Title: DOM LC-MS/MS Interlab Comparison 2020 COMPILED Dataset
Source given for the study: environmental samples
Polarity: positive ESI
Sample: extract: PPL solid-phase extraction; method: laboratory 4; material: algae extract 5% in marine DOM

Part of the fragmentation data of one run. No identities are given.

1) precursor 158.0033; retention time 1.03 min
102.091 / 5; 106.992 / 39; 125.003 / 100; 129.094 / 3; 132.140 / 3; 158.002 / 5

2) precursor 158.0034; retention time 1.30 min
102.092 / 4; 106.992 / 35; 125.003 / 100; 134.988 / 5; 152.999 / 7; 158.003 / 4

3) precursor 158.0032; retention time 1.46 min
98.908 / 3; 102.091 / 5; 106.992 / 34; 125.003 / 100; 142.977 / 4; 152.997 / 6
158.002 / 5

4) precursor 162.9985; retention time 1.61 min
75.905 / 54; 80.018 / 57; 80.080 / 51; 103.875 / 55; 114.096 / 62; 117.858 / 54
122.081 / 51; 123.951 / 90; 129.139 / 54; 140.983 / 100

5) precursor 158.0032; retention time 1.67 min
102.091 / 6; 106.992 / 37; 125.003 / 100; 126.874 / 3; 152.998 / 5

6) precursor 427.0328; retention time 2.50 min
58.007 / 3; 78.945 / 3; 80.902 / 3; 110.973 / 3; 114.966 / 3; 116.910 / 3
149.903 / 3; 213.088 / 7; 239.104 / 4; 244.083 / 6; 269.115 / 70; 271.130 / 40
277.075 / 4; 283.132 / 7; 285.110 / 7; 299.129 / 9; 300.135 / 7; 331.197 / 3
357.158 / 4; 359.275 / 4; 386.682 / 4; 391.791 / 3; 427.038 / 100

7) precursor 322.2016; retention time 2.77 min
55.016 / 3; 63.947 / 2; 70.962 / 3; 84.954 / 3; 104.061 / 3; 120.055 / 3
180.000 / 3; 197.037 / 3; 266.205 / 3; 311.752 / 3; 322.203 / 100

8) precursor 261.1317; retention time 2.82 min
57.003 / 2; 80.072 / 2; 95.000 / 2; 95.086 / 13; 103.947 / 2; 122.034 / 2
129.037 / 3; 163.806 / 2; 174.183 / 2; 243.114 / 6; 247.222 / 2; 257.755 / 3
261.130 / 100

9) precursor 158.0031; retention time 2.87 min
72.915 / 5; 100.109 / 5; 102.092 / 13; 106.992 / 34; 121.948 / 5; 125.003 / 100
125.103 / 6; 136.901 / 5; 152.999 / 7

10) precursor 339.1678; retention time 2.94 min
60.902 / 3; 118.964 / 3; 144.834 / 3; 152.019 / 3; 178.919 / 4; 203.018 / 3
226.083 / 31; 247.794 / 4; 267.182 / 10; 267.884 / 3; 277.168 / 11; 290.118 / 4
321.154 / 7; 339.165 / 100

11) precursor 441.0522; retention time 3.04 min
168.066 / 3; 213.087 / 3; 217.096 / 4; 223.109 / 5; 226.073 / 6; 227.105 / 5
230.104 / 3; 241.120 / 4; 251.105 / 4; 253.120 / 5; 258.098 / 9; 267.136 / 3
271.092 / 8; 283.130 / 94; 285.145 / 54; 297.147 / 4; 299.125 / 8; 313.141 / 18
314.151 / 6; 426.033 / 5; 441.053 / 100

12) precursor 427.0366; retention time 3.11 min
51.894 / 6; 77.980 / 6; 83.075 / 8; 96.027 / 7; 102.870 / 7; 125.996 / 6
154.076 / 6; 228.887 / 6; 257.078 / 11; 269.115 / 78; 271.062 / 6; 271.129 / 36
285.110 / 8; 290.324 / 7; 299.126 / 8; 427.037 / 100

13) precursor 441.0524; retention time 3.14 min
51.958 / 4; 78.020 / 5; 91.948 / 5; 93.968 / 4; 100.953 / 5; 135.869 / 5
158.206 / 4; 174.889 / 5; 192.037 / 5; 226.071 / 5; 227.102 / 5; 241.118 / 6
265.974 / 5; 271.094 / 5; 280.319 / 5; 281.114 / 5; 283.130 / 92; 285.145 / 49
299.124 / 10; 313.139 / 14; 323.264 / 7; 325.864 / 5; 354.090 / 8; 401.807 / 5
422.809 / 5; 441.053 / 100

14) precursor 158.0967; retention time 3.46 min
61.923 / 1; 102.092 / 4; 103.945 / 1; 104.022 / 1; 106.967 / 2; 106.992 / 13
125.003 / 33; 147.830 / 1; 158.097 / 100

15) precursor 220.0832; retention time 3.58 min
55.058 / 3; 60.910 / 3; 74.037 / 3; 79.916 / 3; 80.055 / 4; 91.979 / 3
92.015 / 3; 98.104 / 4; 112.935 / 3; 179.191 / 4; 202.074 / 12; 202.124 / 10
220.084 / 100

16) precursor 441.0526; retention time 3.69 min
69.979 / 4; 80.068 / 4; 126.022 / 4; 137.988 / 6; 138.992 / 4; 154.204 / 4
171.813 / 4; 175.864 / 4; 201.932 / 4; 223.040 / 4; 258.100 / 7; 262.852 / 4
271.097 / 4; 283.130 / 75; 285.146 / 46; 297.147 / 5; 299.124 / 10; 313.141 / 19
314.150 / 7; 336.392 / 4; 352.735 / 4; 369.147 / 5; 437.458 / 4; 441.053 / 100

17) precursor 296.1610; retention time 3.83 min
69.890 / 2; 85.943 / 3; 92.095 / 3; 156.182 / 3; 162.102 / 3; 261.222 / 3
296.160 / 100

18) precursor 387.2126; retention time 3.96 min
65.009 / 3; 120.892 / 4; 150.843 / 4; 157.977 / 4; 212.921 / 4; 263.067 / 4
285.146 / 20; 330.998 / 4; 336.905 / 4; 358.358 / 4; 372.189 / 15; 387.214 / 100

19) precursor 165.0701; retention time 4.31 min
101.005 / 6; 108.027 / 6; 108.070 / 7; 114.120 / 6; 127.952 / 6; 141.979 / 7
165.070 / 100

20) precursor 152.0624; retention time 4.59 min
62.047 / 7; 65.949 / 7; 107.959 / 19; 111.019 / 9; 126.010 / 8; 152.062 / 100

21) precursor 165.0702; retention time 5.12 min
52.961 / 6; 55.926 / 5; 76.072 / 6; 83.865 / 6; 121.880 / 6; 137.096 / 11
138.092 / 10; 141.979 / 10; 148.913 / 6; 159.131 / 6; 165.071 / 100

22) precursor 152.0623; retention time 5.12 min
56.077 / 5; 75.006 / 6; 98.943 / 6; 101.047 / 6; 101.979 / 5; 107.960 / 12
118.119 / 6; 124.960 / 9; 152.062 / 100

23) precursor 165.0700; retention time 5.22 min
59.899 / 7; 76.907 / 7; 120.024 / 7; 141.979 / 13; 165.070 / 100

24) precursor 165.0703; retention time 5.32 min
75.002 / 6; 75.929 / 6; 90.023 / 7; 100.996 / 6; 141.979 / 10; 165.071 / 100

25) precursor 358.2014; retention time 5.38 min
53.010 / 6; 80.079 / 5; 83.072 / 5; 84.019 / 6; 117.921 / 5; 123.078 / 6
148.112 / 33; 202.804 / 5; 220.099 / 5; 324.112 / 5; 358.203 / 100

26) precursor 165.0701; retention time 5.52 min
67.019 / 5; 71.887 / 7; 74.981 / 5; 88.868 / 6; 92.987 / 6; 96.923 / 6
114.145 / 6; 136.069 / 10; 165.071 / 100

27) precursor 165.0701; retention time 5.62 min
57.946 / 5; 79.967 / 5; 121.132 / 6; 137.145 / 9; 141.978 / 10; 165.071 / 100

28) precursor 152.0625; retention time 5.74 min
50.030 / 6; 84.030 / 5; 104.856 / 6; 107.959 / 11; 113.969 / 5; 152.062 / 100

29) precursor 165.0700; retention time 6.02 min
85.898 / 8; 86.112 / 6; 90.944 / 5; 97.867 / 5; 120.907 / 6; 141.980 / 11
151.939 / 5; 155.055 / 6; 165.071 / 100

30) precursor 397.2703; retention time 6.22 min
62.062 / 2; 89.006 / 2; 124.115 / 2; 152.902 / 2; 153.032 / 2; 187.774 / 2
194.951 / 2; 271.873 / 2; 279.244 / 19; 297.255 / 16; 311.217 / 2; 338.658 / 2
347.105 / 2; 368.823 / 2; 370.270 / 2; 379.260 / 15; 397.271 / 100
